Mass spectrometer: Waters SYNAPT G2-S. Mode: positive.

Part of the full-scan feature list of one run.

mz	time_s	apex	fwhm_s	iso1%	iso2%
413.264	257	1.8e2	9	-	-
191.917	257	1.3e2	11	-	-
142.966	257	2.4e2	13	-	-
158.961	257	1.8e2	6	-	-
152.056	257	1.6e2	3	-	-
195.121	257	1.1e2	4	-	-
218.865	258	2.8e2	9	-	-
126.987	258	2.4e2	5	-	-
100.933	258	2.4e2	2	-	-
131.951	258	1.3e2	9	-	-
197.126	258	1.3e2	6	-	-
111.092	258	1.3e2	3	-	-
190.938	258	1.9e2	4	-	-
192.940	258	1.8e2	6	-	-
307.859	258	1.8e2	6	-	-
94.961	258	1.9e2	4	-	-
179.914	258	1.9e2	4	-	-
140.963	258	1.8e2	4	-	-
98.972	258	1.6e2	7	-	-
103.955	258	1.0e2	8	-	-
161.095	258	1.0e2	5	-	-
258.888	259	2.3e2	5	-	-
118.086	259	2.0e2	7	-	-
127.978	260	2.9e2	4	-	-
209.929	260	2.4e2	4	-	-
176.985	260	1.9e2	4	-	-
154.982	260	1.5e2	4	-	-
201.862	260	8.9e1	6	-	-
143.982	260	8.9e1	5	-	-
127.981	261	2.9e2	7	-	-
428.034	261	1.9e2	11	-	-
194.934	261	1.6e2	5	-	-
86.018	261	1.6e2	11	-	-
116.028	261	1.3e2	8	-	-
396.788	261	9.7e1	9	-	-
241.882	261	4.1e2	6	-	-
170.976	261	2.5e2	11	-	-
136.061	261	2.2e2	2	-	-
193.926	261	2.0e2	4	-	-
236.936	261	2.0e2	12	-	-
134.942	261	1.6e2	7	-	-
175.920	261	1.6e2	5	-	-
166.957	261	1.1e2	4	-	-
296.904	262	1.3e2	7	-	-
105.034	262	1.0e2	5	-	-
101.940	262	1.6e2	11	-	-
181.931	263	2.2e2	6	-	-
223.906	263	1.8e2	5	-	-
153.911	263	1.3e2	4	-	-
262.855	263	1.3e2	3	-	-
139.963	263	1.1e2	4	-	-
124.086	263	7.0e1	5	-	-
140.968	263	1.8e2	4	-	-
209.926	265	3.0e2	4	-	-
236.939	265	1.6e2	4	-	-
190.930	265	1.4e2	7	-	-
96.972	265	1.2e2	7	-	-
143.958	265	9.3e1	5	-	-
218.927	266	1.2e2	6	-	-
116.976	266	2.4e2	8	-	-
260.887	266	8.0e1	6	-	-
213.884	266	7.4e1	6	-	-
141.983	266	2.8e2	5	-	-
114.973	266	1.4e2	2	-	-
208.942	267	1.4e2	10	-	-
111.968	267	3.0e2	3	-	-
243.884	267	1.2e2	5	-	-
347.815	267	9.9e1	4	-	-
183.110	267	9.5e1	2	-	-
193.907	267	8.6e1	6	-	-
246.860	268	2.6e2	4	-	-
295.835	268	2.0e2	1	-	-
149.022	268	1.3e2	4	-	-
392.820	268	9.4e1	2	-	-
183.921	268	1.9e2	3	-	-
182.982	268	8.6e1	3	-	-
429.236	268	7.4e1	3	-	-
192.947	268	3.3e2	2	-	-
181.933	268	3.1e2	5	-	-
156.890	268	2.6e2	1	-	-
261.905	268	1.9e2	2	-	-
222.958	268	1.4e2	13	-	-
126.056	268	8.8e1	3	-	-
150.914	269	2.2e2	4	-	-
130.967	269	2.2e2	1	-	-
152.057	269	1.8e2	3	-	-
112.968	269	9.9e1	6	-	-
173.929	269	9.7e1	3	-	-
101.940	269	9.4e1	2	-	-
98.985	269	7.8e1	3	-	-
230.889	269	4.8e2	3	-	-
127.979	269	2.7e2	7	-	-
184.885	269	2.1e2	5	-	-
194.936	269	1.0e2	3	-	-
140.960	269	8.3e1	3	-	-
115.964	269	8.2e1	7	-	-
171.148	269	2.7e2	1	-	-
139.963	269	2.6e2	2	-	-
161.095	269	2.4e2	1	-	-
192.938	269	1.5e2	2	-	-
